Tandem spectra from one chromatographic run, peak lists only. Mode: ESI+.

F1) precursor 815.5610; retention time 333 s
815.5632 999
219.1749 344
233.1905 150
757.5454 79
798.5411 74
184.0715 37
804.5476 37
609.2743 30
632.4836 18
755.4698 16

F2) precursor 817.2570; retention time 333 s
730.5367 999
817.2556 648
219.1755 508
800.5186 475
179.1074 290
184.0732 177
470.2310 150
744.4691 124
688.4021 119
805.5515 92

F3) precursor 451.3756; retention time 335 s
451.3734 999
352.3566 278
409.3319 139
59.0628 139
391.3168 106
177.0903 88
165.0906 84
151.0745 72
409.3155 50
265.1851 45

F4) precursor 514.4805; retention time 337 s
514.4823 999
88.1133 632
413.2597 182
497.4447 100
100.1117 70
456.3478 57
329.2260 33
497.4211 20
479.3958 20
119.0869 20

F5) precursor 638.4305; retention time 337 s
638.4335 999
621.3082 398
88.1130 246
509.1819 101
565.2464 67
453.1263 20
335.1766 19
279.1167 17

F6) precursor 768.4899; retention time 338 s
768.4924 999
184.0737 407
709.4157 205
585.4202 40
162.9554 22

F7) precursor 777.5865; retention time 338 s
777.5904 999
718.4497 346
594.4578 330
184.0738 306
752.5165 116
572.4855 66
717.4440 49
752.5434 39
593.4530 38
569.4501 35

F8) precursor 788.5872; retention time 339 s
730.5386 999
788.5857 669
184.0731 169

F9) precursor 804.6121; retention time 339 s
220.1776 999
219.1746 947
184.0731 829
221.1808 447
787.5338 369
222.1830 77
731.4698 50
745.4686 48
621.4774 46
801.9880 42

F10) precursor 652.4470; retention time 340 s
652.4503 999
635.3659 460
617.5142 168
102.1293 167
261.1123 66
429.2128 56
617.5036 50
551.3162 48
100.1100 41
617.4863 32

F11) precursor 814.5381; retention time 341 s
756.5526 999
184.0733 141
631.4657 39
755.4643 37

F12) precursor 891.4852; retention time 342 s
804.5547 999
891.4905 420
806.5119 393
184.0736 85
611.3265 73
829.4990 69
833.5690 51
832.5729 31

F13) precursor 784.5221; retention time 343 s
219.1745 999
184.0736 366
185.0767 61
604.3156 55
780.5659 54
782.0502 45

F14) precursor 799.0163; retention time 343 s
391.2801 999
279.1515 362
149.0240 220
184.0740 192
779.5245 101
167.0361 47

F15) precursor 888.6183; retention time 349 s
830.5687 999
628.5385 682
627.5342 110
184.0731 97
341.3059 39

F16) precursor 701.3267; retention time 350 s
184.0741 999
683.5438 357
684.4908 157
550.3965 94
684.4650 52
684.5157 52
684.5416 52
415.3260 41

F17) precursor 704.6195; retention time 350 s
184.0729 999
185.0760 288
686.5663 69
124.9997 40

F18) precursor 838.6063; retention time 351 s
780.5527 999
838.6049 236
184.0729 115

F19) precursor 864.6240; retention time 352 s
806.5681 999
184.0727 110

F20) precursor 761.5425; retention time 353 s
703.5742 999
184.0733 465
756.5440 53
185.0793 45
744.5509 41
186.0769 32
524.3168 31

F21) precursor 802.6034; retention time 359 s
743.4630 999
619.4714 942
744.5546 664
219.1737 134
184.0733 128
597.4875 77
220.1781 66
146.9811 42

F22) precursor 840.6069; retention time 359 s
782.5704 999
184.0735 228
657.4868 46
781.4773 38

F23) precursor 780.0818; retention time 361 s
184.0729 999
754.5356 297
755.5400 234
596.4708 134
720.4621 132
621.4806 53
730.5353 52
745.4719 51
721.4811 49
572.4766 47

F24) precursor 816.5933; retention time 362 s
804.5499 999
757.4770 947
633.4863 908
758.5670 362
184.0728 234
769.4785 175
745.4782 155
645.4840 138
621.4850 116
611.5051 74

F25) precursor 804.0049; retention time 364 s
783.5668 999
782.5678 719
784.5798 508
184.0738 394
782.6326 67
413.2574 52
185.0725 50

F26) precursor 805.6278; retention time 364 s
805.6207 999
184.0737 273
782.5694 63
746.4843 38
622.4925 24
645.4830 17
621.4794 11
622.4679 11
784.5629 9

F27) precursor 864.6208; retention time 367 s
806.5687 999
864.6221 200
184.0732 100

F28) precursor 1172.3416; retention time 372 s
804.5505 999
1172.3359 693
782.5685 660
780.5524 502
758.5678 329
745.4753 94
184.0738 81
781.5505 51
621.4847 49
805.5542 49

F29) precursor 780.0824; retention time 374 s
759.5721 999
758.5693 661
760.5741 526
184.0728 474
185.0773 63

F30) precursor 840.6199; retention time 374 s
782.5680 999
840.6207 210
184.0730 125

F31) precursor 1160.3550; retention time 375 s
780.5535 999
1160.3383 873
758.5695 654
804.5537 562
782.5677 344
781.5484 78
184.0741 76
721.4700 70
597.4868 60
781.5747 43

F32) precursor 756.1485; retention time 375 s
184.0718 999
184.0936 46

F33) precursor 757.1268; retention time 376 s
184.0751 999
575.5138 96
478.3311 91
502.3150 80
185.0893 73
516.5032 40

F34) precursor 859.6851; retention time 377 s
758.5681 999
184.0732 400
759.5741 56
760.5778 41
185.0770 35

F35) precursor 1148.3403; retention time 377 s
780.5482 999
758.5692 634
1148.3351 460
721.4766 56
184.0742 43

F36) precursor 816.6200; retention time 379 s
758.5703 999
816.6199 264
184.0732 135

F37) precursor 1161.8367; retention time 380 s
1161.8512 999
780.5521 685
758.5715 568
806.5732 285
759.5734 277
781.5641 270
784.5862 240
807.5629 203
785.5945 142
782.5706 109

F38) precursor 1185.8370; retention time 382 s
1185.8439 999
806.5649 351
780.5493 250
807.5713 211
781.5532 129
782.5675 81
758.5684 75
804.5508 72
808.5814 53
831.5642 52

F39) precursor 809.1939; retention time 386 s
184.0736 999
185.0759 56
124.9994 35

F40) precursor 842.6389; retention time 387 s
784.5858 999
184.0733 112
783.4936 97
659.4989 82

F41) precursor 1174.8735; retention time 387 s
784.5817 999
806.5737 447
758.5726 413
780.5590 306
808.5788 271
782.5675 218
759.5742 180
809.5989 173
184.0735 171
783.5729 169

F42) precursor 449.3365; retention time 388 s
449.3420 999
59.0633 497
366.2000 40
350.3387 39
414.2917 28
319.1960 19

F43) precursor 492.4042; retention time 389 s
102.1282 999
492.4065 599
475.2989 537
363.1725 473
419.2386 260
251.0458 127
307.1032 87
475.3602 62
60.0836 49
149.0206 48

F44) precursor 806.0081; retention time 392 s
784.5841 999
785.5864 909
184.0731 718
797.5884 411
786.5894 404
796.5846 263
798.5953 196
747.5007 134
780.5564 129
781.5480 122

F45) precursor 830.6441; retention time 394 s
772.5860 999
771.4929 558
647.5013 517
184.0736 139
625.5187 44

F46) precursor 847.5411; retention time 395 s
184.0728 999
760.5833 960
847.5284 671
788.4708 256
185.0772 99
734.5676 84
844.8724 51
787.4927 45

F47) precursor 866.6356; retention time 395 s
808.5849 999
866.6350 272
184.0734 100

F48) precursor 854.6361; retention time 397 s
796.5848 999
854.6390 234
184.0732 108

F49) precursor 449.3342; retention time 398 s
59.0638 999
328.9967 61

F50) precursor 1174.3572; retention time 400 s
760.5838 999
794.6055 952
1174.3586 925
782.5730 549
761.5784 199
762.5968 151
783.5747 124
806.5651 112
184.0727 96
769.5925 93

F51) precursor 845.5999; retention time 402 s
834.6025 999
845.6093 429
797.5096 174
184.0736 160
673.5193 140
762.5905 92
787.6062 63
758.5678 55
837.6185 54
836.6115 40

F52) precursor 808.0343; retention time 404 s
184.0735 999
762.5944 477
761.5884 413
763.5882 255
760.5889 210
787.5991 148
185.0756 115
786.6172 76
782.5844 62
788.6060 44

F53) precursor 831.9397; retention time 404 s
811.5971 999
810.5983 630
184.0727 369
812.6059 352
185.0765 34

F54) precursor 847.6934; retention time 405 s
760.5837 999
184.0733 133
847.6838 42
834.5981 34
835.6083 31

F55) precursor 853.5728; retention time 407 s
853.5745 999
835.6038 237
550.3210 77
506.3517 69
526.3281 60
506.3706 56
795.5939 52
834.5826 46
795.6260 41
837.0666 38

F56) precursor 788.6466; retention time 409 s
184.0733 999
185.0763 466
186.0780 193
786.0884 72
125.0002 45

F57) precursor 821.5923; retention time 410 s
810.5992 999
821.6026 747
184.0726 196
649.5134 127
773.5089 123
812.6132 66
813.6061 63
811.6024 52
652.5414 38

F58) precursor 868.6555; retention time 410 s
810.5999 999
868.6550 201
184.0730 103

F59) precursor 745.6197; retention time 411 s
745.6171 999
604.5378 876
184.0735 310
603.5302 55

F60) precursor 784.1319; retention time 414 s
184.0732 999
185.0747 90
761.5801 51

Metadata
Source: Rattus norvegicus
This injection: method: RP LC-QTOF; strain: low responder to training (LRT); treatment: untrained control; time: 106 week of age; material: plasma; sex: Female
Dataset: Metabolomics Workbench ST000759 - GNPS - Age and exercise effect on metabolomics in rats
